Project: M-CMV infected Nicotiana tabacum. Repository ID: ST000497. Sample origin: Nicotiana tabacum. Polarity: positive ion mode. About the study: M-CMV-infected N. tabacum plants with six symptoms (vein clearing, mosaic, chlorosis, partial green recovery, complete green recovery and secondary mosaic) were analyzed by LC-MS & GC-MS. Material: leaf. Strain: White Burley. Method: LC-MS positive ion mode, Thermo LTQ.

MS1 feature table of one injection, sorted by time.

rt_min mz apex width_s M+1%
5.29 854.3 2.2e4 9 -
5.29 780.8 2.1e4 2 -
5.29 430.3 1.3e4 3 -
5.30 643.0 2.1e4 4 -
5.31 931.9 1.7e4 7 -
5.31 327.3 6.7e4 2 -
5.31 743.5 4.7e4 2 37
5.31 605.0 3.0e4 2 46
5.31 643.6 2.1e4 11 42
5.31 284.3 1.6e4 4 -
5.31 720.9 1.4e4 6 -
5.31 618.4 1.4e4 3 -
5.32 637.9 5.6e4 4 -
5.32 322.3 3.1e4 6 -
5.32 615.7 2.4e4 2 -
5.32 277.3 2.4e4 2 -
5.32 852.9 2.0e4 3 -
5.32 312.1 1.8e4 4 -
5.32 412.5 1.8e4 6 -
5.32 149.1 1.7e4 5 -
5.32 691.1 1.4e4 3 -
5.32 379.6 1.3e4 7 -
5.33 638.4 3.1e4 5 -
5.33 595.2 2.6e4 2 57
5.33 594.2 2.5e4 2 -
5.33 910.7 2.1e4 5 -
5.33 774.8 2.0e4 10 -
5.33 851.7 2.0e4 7 -
5.33 882.2 1.9e4 7 -
5.33 614.5 1.3e4 4 -
5.33 622.8 1.3e4 5 -
5.33 523.9 3.2e4 4 -
5.34 271.3 6.6e4 2 -
5.34 571.4 6.3e4 2 -
5.34 293.4 5.7e4 2 -
5.34 329.4 5.1e4 5 -
5.34 337.7 4.9e4 3 -
5.34 440.9 3.5e4 3 -
5.35 852.1 2.7e4 12 -
5.35 961.6 1.8e4 3 -
